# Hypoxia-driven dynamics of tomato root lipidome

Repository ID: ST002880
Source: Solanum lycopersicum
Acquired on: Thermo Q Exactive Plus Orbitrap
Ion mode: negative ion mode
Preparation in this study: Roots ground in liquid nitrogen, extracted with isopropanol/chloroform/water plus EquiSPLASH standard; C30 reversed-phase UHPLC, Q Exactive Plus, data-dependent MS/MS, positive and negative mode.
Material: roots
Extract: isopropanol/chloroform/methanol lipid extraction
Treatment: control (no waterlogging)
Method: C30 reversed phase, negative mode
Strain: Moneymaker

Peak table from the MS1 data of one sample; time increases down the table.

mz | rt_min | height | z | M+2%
113.9248 | 23.58 | 4.0e5 | - | -
112.9804 | 23.58 | 1.8e5 | - | -
158.9688 | 23.60 | 7.6e4 | - | -
158.9090 | 23.62 | 7.2e4 | - | -
158.9688 | 23.64 | 7.9e4 | - | -
433.3686 | 23.64 | 6.8e4 | 1 | -
130.9277 | 23.65 | 1.9e5 | - | -
112.9805 | 23.65 | 1.7e5 | - | -
138.0184 | 23.65 | 1.6e5 | 1 | -
118.9351 | 23.65 | 1.2e5 | - | -
115.9151 | 23.65 | 7.5e4 | - | -
113.9248 | 23.66 | 4.5e5 | - | -
117.9177 | 23.66 | 2.7e5 | - | -
113.0227 | 23.67 | 1.7e5 | - | -
112.9802 | 23.68 | 1.4e5 | - | -
294.9501 | 23.68 | 8.9e4 | - | -
112.9808 | 23.69 | 1.6e5 | - | -
271.0158 | 23.69 | 8.1e4 | - | -
113.9875 | 23.70 | 5.4e5 | - | -
103.0386 | 23.70 | 1.3e5 | - | -
248.9602 | 23.70 | 1.2e5 | - | -
158.9815 | 23.70 | 7.3e4 | - | -
997.7477 | 23.72 | 9.3e4 | 1 | -
113.0233 | 23.76 | 1.5e5 | - | -
852.6389 | 23.76 | 7.0e4 | 1 | -
738.6618 | 23.76 | 2.0e5 | - | -
113.0221 | 23.78 | 8.4e4 | - | -
739.6650 | 23.79 | 1.0e5 | 1 | -
871.6666 | 23.80 | 5.4e5 | 1 | 18
113.0227 | 23.85 | 1.4e5 | - | -
116.9195 | 23.86 | 2.9e5 | - | -
146.9222 | 23.88 | 2.2e5 | - | -
149.9357 | 23.91 | 5.0e5 | - | -
828.6487 | 23.91 | 1.8e5 | 1 | 16
103.0386 | 23.91 | 1.2e5 | - | -
147.9200 | 23.91 | 1.0e5 | - | -
158.9672 | 23.91 | 6.8e4 | - | -
613.5562 | 23.93 | 2.9e5 | 1 | 9
113.0227 | 23.93 | 2.1e5 | - | -
112.9801 | 23.93 | 1.5e5 | - | -
134.9205 | 23.93 | 1.0e5 | - | -
156.9799 | 23.95 | 4.9e5 | 1 | 12
113.9248 | 23.95 | 3.4e5 | - | -
189.9203 | 23.95 | 2.4e5 | - | -
112.9874 | 23.95 | 1.6e5 | - | -
113.9875 | 23.97 | 6.7e5 | - | -
134.8933 | 23.97 | 5.0e5 | - | -
112.9800 | 23.97 | 2.2e5 | - | -
145.9300 | 23.97 | 1.5e5 | - | -
131.9143 | 23.97 | 1.5e5 | - | -
294.9502 | 23.97 | 1.3e5 | - | -
112.9894 | 23.97 | 8.4e4 | - | -
197.9624 | 23.97 | 7.1e4 | - | -
248.9602 | 23.99 | 2.2e5 | - | -
117.9176 | 23.99 | 2.1e5 | - | -
100.9245 | 23.99 | 1.9e5 | - | -
942.7168 | 23.99 | 1.6e5 | 1 | 27
271.0159 | 23.99 | 1.4e5 | - | -
130.9277 | 24.00 | 1.6e5 | - | -
303.8984 | 24.00 | 1.1e5 | - | -
112.9449 | 24.01 | 2.0e5 | - | -
214.9086 | 24.01 | 7.6e4 | - | -
116.9196 | 24.01 | 6.5e5 | - | -
113.0224 | 24.01 | 2.1e5 | - | -
334.8546 | 24.03 | 1.2e5 | - | -
113.0229 | 24.04 | 2.4e5 | - | -
210.9158 | 24.04 | 1.5e5 | - | -
280.8982 | 24.04 | 1.3e5 | - | -
118.9351 | 24.04 | 9.5e4 | - | -
199.8503 | 24.05 | 1.0e5 | - | -
274.8957 | 24.05 | 1.3e5 | - | -
198.8636 | 24.05 | 7.2e4 | - | -
200.8581 | 24.06 | 5.0e5 | - | -
113.9248 | 24.06 | 3.7e5 | - | -
133.9223 | 24.06 | 3.2e5 | - | -
142.9278 | 24.06 | 3.1e5 | - | -
213.9101 | 24.06 | 2.9e5 | - | -
114.9326 | 24.06 | 2.7e5 | - | -
160.9172 | 24.06 | 2.5e5 | - | -
216.8790 | 24.06 | 1.4e5 | - | -
114.9884 | 24.06 | 1.3e5 | - | -
113.0241 | 24.06 | 1.2e5 | - | -
160.9781 | 24.06 | 9.4e4 | - | -
112.9453 | 24.07 | 2.0e5 | - | -
158.9896 | 24.07 | 1.1e5 | - | -
228.9937 | 24.07 | 9.2e4 | - | -
180.9722 | 24.07 | 7.2e4 | - | -
256.9061 | 24.09 | 1.5e5 | - | -
333.8558 | 24.09 | 1.2e5 | - | -
330.8568 | 24.09 | 9.9e4 | - | -
112.9466 | 24.10 | 1.1e5 | - | -
260.8988 | 24.10 | 8.7e4 | - | -
335.8559 | 24.10 | 8.1e4 | - | -
112.9803 | 24.12 | 2.0e5 | - | -
201.8583 | 24.12 | 1.2e5 | - | -
148.9176 | 24.12 | 9.5e4 | - | -
338.8575 | 24.12 | 7.1e4 | - | -
118.9228 | 24.14 | 2.6e5 | - | -
336.8555 | 24.14 | 1.6e5 | - | -
221.8782 | 24.14 | 1.1e5 | - | -
117.9177 | 24.15 | 2.0e5 | - | -
134.9205 | 24.15 | 8.5e4 | - | -
259.9005 | 24.17 | 3.1e5 | - | -
134.8936 | 24.18 | 5.0e5 | - | -
112.9804 | 24.18 | 2.0e5 | - | -
136.8903 | 24.18 | 1.9e5 | - | -
100.9245 | 24.18 | 1.8e5 | - | -
112.9804 | 24.19 | 1.9e5 | - | -
224.8798 | 24.19 | 9.4e4 | - | -
222.8777 | 24.20 | 2.2e5 | - | -
113.0225 | 24.20 | 2.1e5 | - | -
220.8769 | 24.20 | 1.7e5 | - | -
219.8781 | 24.20 | 1.4e5 | - | -
103.0386 | 24.20 | 1.4e5 | - | -
218.8773 | 24.20 | 9.2e4 | - | -
116.9196 | 24.24 | 6.1e5 | - | -
113.9248 | 24.24 | 2.7e5 | - | -
135.8935 | 24.24 | 7.1e4 | - | -
190.8875 | 24.24 | 6.8e4 | - | -
134.8933 | 24.25 | 5.7e5 | - | -
113.0231 | 24.27 | 2.0e5 | - | -
212.8490 | 24.28 | 6.7e4 | - | -
112.9802 | 24.32 | 1.6e5 | - | -
752.6773 | 24.33 | 7.7e4 | 1 | 13
885.6824 | 24.34 | 5.4e5 | 1 | 19
873.6824 | 24.36 | 6.3e5 | 1 | 21
116.9196 | 24.36 | 3.2e5 | - | -
113.9875 | 24.38 | 3.8e5 | - | -
721.4631 | 24.39 | 7.8e4 | 2 | -
116.9196 | 24.41 | 3.7e5 | - | -
117.9349 | 24.44 | 4.1e5 | - | -
859.6668 | 24.44 | 2.0e5 | 1 | -
665.5878 | 24.44 | 1.6e5 | 1 | -
627.5721 | 24.44 | 8.0e4 | 1 | 15
116.9195 | 24.46 | 6.5e5 | - | -
113.9875 | 24.46 | 5.0e5 | - | -
112.9450 | 24.46 | 1.6e5 | - | -
112.9808 | 24.46 | 1.4e5 | - | -
336.8555 | 24.48 | 1.5e5 | - | -
113.9248 | 24.51 | 2.7e5 | - | -
117.9176 | 24.51 | 1.7e5 | - | -
334.8546 | 24.51 | 1.1e5 | - | -
117.9349 | 24.54 | 6.2e5 | - | -
100.9245 | 24.54 | 1.7e5 | - | -
112.9805 | 24.54 | 1.6e5 | - | -
130.9277 | 24.54 | 1.3e5 | - | -
112.9459 | 24.55 | 1.6e5 | - | -
160.9173 | 24.57 | 2.4e5 | - | -
113.9248 | 24.58 | 3.4e5 | - | -
113.0235 | 24.58 | 1.9e5 | - | -
271.0160 | 24.59 | 1.3e5 | - | -
158.9897 | 24.60 | 8.8e4 | - | -
113.9248 | 24.62 | 3.4e5 | - | -
333.8558 | 24.62 | 9.6e4 | - | -
134.9205 | 24.67 | 8.3e4 | - | -
117.9350 | 24.69 | 6.3e5 | - | -
113.0229 | 24.69 | 1.6e5 | - | -
338.8575 | 24.72 | 6.8e4 | - | -
117.9177 | 24.73 | 2.1e5 | - | -
142.9278 | 24.74 | 3.2e5 | - | -
112.9800 | 24.75 | 1.4e5 | - | -
112.9802 | 24.75 | 1.2e5 | - | -
113.9875 | 24.78 | 3.9e5 | - | -
101.9323 | 24.78 | 2.3e5 | - | -
147.9200 | 24.78 | 9.6e4 | - | -
113.0229 | 24.79 | 1.6e5 | - | -
112.9461 | 24.80 | 1.1e5 | - | -
113.9875 | 24.82 | 3.7e5 | - | -
113.0232 | 24.82 | 1.5e5 | - | -
113.0220 | 24.85 | 9.0e4 | - | -
885.6824 | 24.86 | 2.8e5 | 1 | 21
112.9448 | 24.86 | 1.2e5 | - | -
113.9248 | 24.88 | 3.9e5 | - | -
873.6823 | 24.88 | 8.8e4 | 1 | 24
118.9351 | 24.92 | 1.1e5 | - | -
248.9602 | 24.93 | 4.2e5 | 1 | -
101.9323 | 24.93 | 2.5e5 | 1 | -
130.9277 | 24.93 | 1.8e5 | - | -
224.8797 | 24.93 | 1.5e5 | - | -
197.9624 | 24.93 | 1.1e5 | - | -
112.9457 | 24.94 | 9.8e4 | - | -
142.9278 | 24.95 | 4.1e5 | - | -
117.9177 | 24.95 | 2.7e5 | - | -
114.9326 | 24.95 | 2.6e5 | - | -
280.8982 | 24.95 | 1.3e5 | - | -
294.9502 | 24.95 | 1.0e5 | 1 | -
134.9205 | 24.95 | 9.8e4 | - | -
198.8636 | 24.95 | 7.2e4 | - | -
200.8581 | 24.97 | 5.7e5 | - | -
136.8904 | 24.97 | 4.1e5 | - | -
133.9223 | 24.97 | 3.9e5 | 1 | -
113.0229 | 24.99 | 1.2e5 | - | -
100.9245 | 25.00 | 1.8e5 | - | -
137.8905 | 25.00 | 7.5e4 | - | -
136.8903 | 25.01 | 5.9e5 | - | -
132.8989 | 25.01 | 9.7e4 | - | -
216.8532 | 25.02 | 3.6e5 | - | -
113.9248 | 25.06 | 2.9e5 | - | -
217.8533 | 25.06 | 9.1e4 | - | -
135.8935 | 25.11 | 2.2e5 | - | -
113.0228 | 25.12 | 1.4e5 | - | -
113.9248 | 25.12 | 3.6e5 | - | -
188.9487 | 25.12 | 1.1e5 | - | -
188.8869 | 25.14 | 8.5e4 | - | -
222.8777 | 25.16 | 3.8e5 | - | -
259.9005 | 25.16 | 3.1e5 | - | -
216.8790 | 25.17 | 2.3e5 | - | -
221.8782 | 25.17 | 1.6e5 | - | -
256.9061 | 25.17 | 1.5e5 | - | -
201.8583 | 25.17 | 1.2e5 | - | -
112.9801 | 25.17 | 1.2e5 | - | -
899.6979 | 25.17 | 1.0e5 | 1 | 20
187.8879 | 25.17 | 8.1e4 | - | -
260.8989 | 25.17 | 7.8e4 | - | -
128.9582 | 25.20 | 8.9e4 | - | -
117.9349 | 25.25 | 6.0e5 | - | -
112.9446 | 25.25 | 1.0e5 | - | -
113.9875 | 25.27 | 4.5e5 | - | -
116.9196 | 25.29 | 5.2e5 | - | -
112.9804 | 25.29 | 1.5e5 | - | -
887.6980 | 25.29 | 3.7e5 | 1 | 18
641.5878 | 25.31 | 3.1e5 | 1 | 12
117.9350 | 25.33 | 5.2e5 | - | -
112.9808 | 25.35 | 1.4e5 | - | -
113.9875 | 25.37 | 4.5e5 | - | -
103.0386 | 25.37 | 1.2e5 | - | -
113.0238 | 25.38 | 1.4e5 | - | -
113.9875 | 25.44 | 5.8e5 | - | -
113.0228 | 25.44 | 2.0e5 | - | -
112.9442 | 25.44 | 1.0e5 | - | -
199.8503 | 25.44 | 7.2e4 | - | -
134.9205 | 25.44 | 7.2e4 | - | -
117.9351 | 25.45 | 5.2e5 | - | -
112.9801 | 25.45 | 1.8e5 | - | -
294.9502 | 25.45 | 1.7e5 | - | -
303.8984 | 25.45 | 7.5e4 | 1 | -
197.9624 | 25.47 | 1.2e5 | - | -
280.8982 | 25.48 | 2.1e5 | 1 | -
158.9897 | 25.48 | 1.0e5 | - | -
113.9875 | 25.49 | 6.0e5 | - | -
248.9602 | 25.49 | 5.7e5 | 1 | -
112.9802 | 25.49 | 2.0e5 | - | -
130.9277 | 25.49 | 1.1e5 | - | -
271.0160 | 25.52 | 2.6e5 | - | -
103.0386 | 25.53 | 1.5e5 | 1 | -
117.9349 | 25.54 | 5.6e5 | - | -
112.9454 | 25.54 | 1.8e5 | - | -
113.0224 | 25.58 | 2.4e5 | - | -
160.9173 | 25.60 | 2.5e5 | - | -
882.6954 | 25.60 | 1.4e5 | 1 | 17
113.9875 | 25.61 | 6.0e5 | - | -
116.9196 | 25.61 | 5.5e5 | - | -
655.6035 | 25.66 | 6.0e5 | 1 | 13
116.9196 | 25.66 | 5.3e5 | - | -
913.7137 | 25.66 | 4.4e5 | 1 | 21
112.9460 | 25.66 | 1.8e5 | - | -
158.9896 | 25.70 | 1.0e5 | - | -
113.0234 | 25.71 | 2.1e5 | - | -
113.0228 | 25.73 | 2.3e5 | - | -
887.6981 | 25.73 | 1.4e5 | 1 | 21
274.8958 | 25.74 | 1.1e5 | 1 | -
113.9248 | 25.76 | 3.6e5 | - | -
130.9277 | 25.76 | 1.4e5 | - | -
199.8503 | 25.76 | 8.4e4 | - | -
134.9204 | 25.76 | 7.8e4 | - | -
117.9349 | 25.82 | 6.8e5 | - | -
117.9272 | 25.82 | 5.7e5 | - | -
117.9177 | 25.82 | 2.1e5 | - | -
112.9801 | 25.82 | 2.1e5 | - | -
100.9245 | 25.82 | 1.9e5 | - | -
112.9448 | 25.82 | 1.9e5 | - | -
149.9357 | 25.88 | 5.0e5 | 1 | -
197.9624 | 25.88 | 4.7e5 | - | -
222.8777 | 25.88 | 4.5e5 | - | -
219.8781 | 25.88 | 2.7e5 | - | -
216.8790 | 25.88 | 2.7e5 | - | -
224.8798 | 25.88 | 1.7e5 | - | -
221.8783 | 25.88 | 1.7e5 | - | -
146.9222 | 25.88 | 1.5e5 | - | -
342.8547 | 25.88 | 1.1e5 | - | -
341.8573 | 25.88 | 1.1e5 | - | -
236.0826 | 25.88 | 1.0e5 | - | -
147.9200 | 25.88 | 9.9e4 | - | -
146.9648 | 25.88 | 9.1e4 | - | -
188.8869 | 25.88 | 9.0e4 | - | -
187.8879 | 25.88 | 9.0e4 | - | -
184.8889 | 25.88 | 7.6e4 | - | -
160.8915 | 25.88 | 7.5e4 | - | -
165.8363 | 25.88 | 7.1e4 | - | -
329.9015 | 25.88 | 6.7e4 | - | -
271.0160 | 25.91 | 6.1e5 | - | -
294.9502 | 25.91 | 4.4e5 | - | -
174.9551 | 25.91 | 2.7e5 | - | -
190.8875 | 25.91 | 1.3e5 | - | -
260.9162 | 25.91 | 1.2e5 | - | -
235.0846 | 25.91 | 1.0e5 | - | -
190.8585 | 25.91 | 8.1e4 | - | -
163.8392 | 25.91 | 7.7e4 | - | -
280.8982 | 25.97 | 3.9e5 | 1 | -
145.9300 | 25.97 | 1.3e5 | - | -
340.9402 | 25.97 | 7.6e4 | 1 | -
303.8984 | 25.97 | 7.4e4 | 1 | -
113.0229 | 25.99 | 2.2e5 | - | -
243.9528 | 25.99 | 1.3e5 | - | -
913.7139 | 26.01 | 2.6e5 | 1 | 16
112.9800 | 26.01 | 2.0e5 | - | -
927.7290 | 26.01 | 7.0e4 | 1 | -
113.9875 | 26.03 | 6.5e5 | - | -
112.9805 | 26.03 | 2.2e5 | - | -
901.7138 | 26.03 | 7.4e4 | 1 | 21
158.9896 | 26.06 | 1.0e5 | - | -
113.0232 | 26.10 | 2.4e5 | - | -
112.9443 | 26.10 | 1.3e5 | - | -
206.8501 | 26.11 | 1.1e5 | - | -
113.9248 | 26.12 | 3.0e5 | - | -
130.9277 | 26.12 | 1.4e5 | - | -
210.8483 | 26.12 | 1.3e5 | - | -
214.8509 | 26.12 | 7.0e4 | - | -
208.8481 | 26.17 | 7.8e4 | - | -
113.9248 | 26.18 | 3.1e5 | - | -
131.9143 | 26.18 | 1.5e5 | - | -
134.9205 | 26.21 | 8.9e4 | - | -
927.7297 | 26.23 | 2.4e5 | 1 | 20
160.9173 | 26.26 | 2.9e5 | - | -
117.9272 | 26.27 | 6.0e5 | - | -
209.8492 | 26.27 | 1.3e5 | - | -
103.0386 | 26.29 | 1.6e5 | - | -
212.8490 | 26.29 | 1.6e5 | - | -
117.9177 | 26.30 | 2.0e5 | - | -
113.0232 | 26.31 | 2.7e5 | - | -
114.9884 | 26.31 | 1.8e5 | - | -
112.9443 | 26.32 | 1.5e5 | - | -
156.9799 | 26.33 | 5.1e5 | 1 | 12
915.7294 | 26.33 | 2.3e5 | 1 | 20
160.9727 | 26.34 | 3.0e5 | - | -
112.9452 | 26.37 | 2.2e5 | - | -
113.9248 | 26.39 | 3.8e5 | - | -
134.9205 | 26.39 | 8.8e4 | - | -
332.8548 | 26.39 | 8.4e4 | - | -
118.9228 | 26.40 | 3.3e5 | - | -
142.9278 | 26.40 | 2.9e5 | - | -
112.9800 | 26.40 | 2.4e5 | - | -
336.8555 | 26.40 | 2.4e5 | 1 | 45
112.9806 | 26.40 | 2.3e5 | - | -
333.8559 | 26.40 | 1.7e5 | - | -
274.8958 | 26.40 | 1.2e5 | - | -
214.9087 | 26.40 | 9.3e4 | - | -
117.9273 | 26.42 | 6.4e5 | 1 | 5
335.8560 | 26.42 | 1.2e5 | - | -
201.8583 | 26.42 | 1.1e5 | - | -
927.7295 | 26.47 | 2.1e5 | 1 | 19
261.9141 | 26.47 | 2.1e5 | - | -
243.9528 | 26.47 | 1.3e5 | - | -
170.8323 | 26.47 | 7.6e4 | - | -
226.9628 | 26.48 | 1.1e5 | - | -
146.9648 | 26.48 | 1.0e5 | - | -
147.9200 | 26.48 | 8.5e4 | - | -
113.9248 | 26.51 | 2.6e5 | - | -
280.8982 | 26.55 | 4.5e5 | - | -
220.8769 | 26.55 | 2.6e5 | - | -
218.8774 | 26.55 | 1.6e5 | - | -
190.8585 | 26.55 | 1.1e5 | - | -
165.8363 | 26.55 | 9.5e4 | - | -
162.8923 | 26.55 | 9.3e4 | - | -
163.8392 | 26.55 | 9.1e4 | - | -
284.8670 | 26.55 | 7.6e4 | - | -
192.8557 | 26.55 | 6.9e4 | - | -
294.9502 | 26.57 | 4.8e5 | - | -
239.0594 | 26.57 | 1.0e5 | - | -
287.8660 | 26.57 | 8.1e4 | - | -
154.9725 | 26.57 | 7.5e4 | - | -
293.0491 | 26.57 | 7.2e4 | - | -
241.8562 | 26.57 | 7.1e4 | - | -
313.0786 | 26.57 | 7.0e4 | - | -
113.9875 | 26.63 | 6.7e5 | - | -
113.0228 | 26.63 | 2.2e5 | - | -
683.6347 | 26.64 | 3.0e5 | 1 | 12
113.9248 | 26.66 | 2.3e5 | - | -
116.9196 | 26.67 | 5.1e5 | - | -
915.7294 | 26.67 | 3.5e5 | 1 | 25
113.9248 | 26.71 | 3.0e5 | - | -
113.0224 | 26.73 | 2.7e5 | - | -
112.9803 | 26.73 | 2.4e5 | - | -
100.9245 | 26.73 | 2.0e5 | 1 | -
117.9177 | 26.73 | 1.7e5 | - | -
256.9061 | 26.73 | 1.1e5 | - | -
338.8576 | 26.73 | 9.2e4 | 1 | -
929.7450 | 26.75 | 1.5e5 | 1 | -
113.0235 | 26.77 | 2.2e5 | - | -
280.8982 | 26.79 | 4.6e5 | - | -
249.9637 | 26.79 | 6.9e4 | 1 | -
117.9349 | 26.80 | 6.3e5 | - | -
197.9624 | 26.80 | 5.1e5 | - | -
216.8790 | 26.80 | 1.9e5 | - | -
219.8781 | 26.80 | 1.8e5 | - | -
224.8798 | 26.80 | 1.2e5 | - | -
190.8585 | 26.80 | 1.0e5 | - | -
146.9648 | 26.80 | 7.6e4 | - | -
163.8393 | 26.80 | 6.8e4 | - | -
112.9804 | 26.85 | 2.4e5 | - | -
